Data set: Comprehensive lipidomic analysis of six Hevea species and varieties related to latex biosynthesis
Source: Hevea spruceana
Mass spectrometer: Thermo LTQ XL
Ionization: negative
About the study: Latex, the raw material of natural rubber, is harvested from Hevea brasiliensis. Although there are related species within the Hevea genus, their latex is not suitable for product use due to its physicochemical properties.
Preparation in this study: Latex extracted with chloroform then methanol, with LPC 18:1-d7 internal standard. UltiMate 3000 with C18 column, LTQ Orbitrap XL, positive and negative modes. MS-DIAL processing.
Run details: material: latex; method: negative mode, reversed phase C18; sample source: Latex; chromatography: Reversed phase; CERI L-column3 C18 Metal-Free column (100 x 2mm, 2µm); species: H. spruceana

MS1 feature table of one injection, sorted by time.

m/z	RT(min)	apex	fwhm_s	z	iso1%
944.2	29.35	3.9e3	136	-	-
714.2	29.42	1.5e4	75	-	-
1001.3	29.42	9.8e3	242	-	-
594.2	29.49	6.3e3	67	-	-
226.9	29.49	2.9e3	100	-	-
261.9	29.56	3.7e3	153	-	-
531.0	29.56	2.5e3	78	-	-
1077.3	29.63	7.1e3	136	-	-
925.2	29.63	5.9e3	198	-	-
1064.3	29.63	3.0e3	99	-	-
881.2	29.70	1.8e4	335	1	55
1079.3	29.77	2.1e3	37	-	-
713.2	29.84	3.2e4	182	1	47
593.2	29.84	1.5e4	479	-	-
485.3	29.91	1.4e4	144	-	-
219.9	29.91	2.0e3	82	-	-
517.1	29.97	5.8e3	195	-	-
926.2	29.97	4.8e3	250	-	-
481.0	30.04	2.4e3	21	-	-
1113.3	30.11	2.5e3	17	-	-
594.2	30.18	6.6e3	103	-	-
581.0	30.18	3.0e3	103	-	-
226.9	30.32	3.0e3	33	-	-
263.9	30.32	3.0e3	54	-	-
713.2	30.45	2.6e4	37	-	-
637.1	30.51	6.8e3	138	-	-
1122.3	30.73	3.0e3	541	-	-
1146.0	30.78	2.4e3	43	-	-
250.1	30.88	3.6e3	82	-	-
1262.7	30.88	2.4e3	31	-	-
791.2	30.95	4.2e3	19	-	-
883.2	31.00	3.9e3	19	-	-
249.1	31.20	1.2e4	20	-	-
501.1	31.20	1.1e4	459	-	-
880.4	31.20	2.4e3	24	-	-
233.1	31.26	5.6e3	23	-	-
791.2	31.26	3.7e3	15	-	-
502.1	31.32	4.4e3	209	-	-
1190.6	31.35	2.1e3	32	-	-
316.9	31.40	8.4e3	31	-	-
384.9	31.40	4.4e3	29	-	-
882.2	31.40	3.7e3	11	-	-
306.9	31.43	3.8e3	11	-	-
452.9	31.43	3.6e3	17	-	-
322.9	31.43	2.3e3	10	-	-
249.0	31.44	8.7e3	32	-	-
333.9	31.44	2.9e3	20	-	-
233.2	31.48	5.9e3	18	-	-
713.2	31.49	6.0e3	17	-	-
238.9	31.49	2.5e3	7	-	-
501.1	31.52	1.1e4	32	-	-
520.9	31.52	2.1e3	9	-	-
249.1	31.55	1.4e4	22	-	-
1146.0	31.65	2.5e3	31	-	-
805.2	31.69	1.7e3	12	-	-
543.0	31.70	5.8e3	6	-	-
250.1	31.74	2.3e3	45	-	-
1122.3	31.82	2.8e3	37	-	-
206.1	31.84	1.5e3	7	-	-
1262.7	31.88	2.5e3	13	-	-
594.2	31.89	2.0e3	6	-	-
233.2	31.95	6.5e3	63	-	-
249.1	32.00	1.4e4	24	-	-
501.1	32.00	9.4e3	24	-	-
641.1	32.02	9.7e3	59	-	-
425.1	32.02	2.3e3	9	-	-
1146.0	32.04	2.5e3	30	-	-
249.1	32.18	1.1e4	6	-	-
1262.7	32.26	2.3e3	48	-	-
1129.3	32.27	7.8e3	176	-	-
502.1	32.31	2.7e3	6	-	-
249.1	32.32	1.2e4	8	-	-
544.1	32.43	2.1e3	3	-	-
249.1	32.46	1.3e4	8	-	-
502.1	32.46	2.1e3	3	-	-
249.1	32.59	1.3e4	12	1	21
501.1	32.71	6.1e3	28	-	-
242.9	32.71	3.5e3	21	-	-
1122.3	32.76	3.0e3	53	-	-
543.1	32.84	6.7e3	92	1	24
880.4	32.84	2.0e3	10	-	-
233.1	32.93	5.9e3	10	-	-
249.1	33.00	1.3e4	21	-	-
501.1	33.06	4.3e3	33	1	45
1262.7	33.06	2.2e3	7	-	-
1146.0	33.07	2.5e3	30	-	-
249.1	33.10	1.6e4	36	-	-
250.2	33.17	2.3e3	47	-	-
278.9	33.26	1.7e3	3	-	-
544.1	33.27	2.1e3	9	-	-
304.9	33.32	8.6e3	52	-	-
242.9	33.34	2.1e3	12	-	-
233.2	33.38	6.8e3	37	-	-
880.4	33.39	2.1e3	10	-	-
1190.6	33.47	1.8e3	9	-	-
1262.7	33.51	1.9e3	7	-	-
543.1	33.54	6.2e3	25	-	-
210.9	33.68	3.0e3	8	-	-
641.1	33.73	1.1e4	130	1	39
1262.7	33.76	2.0e3	12	-	-
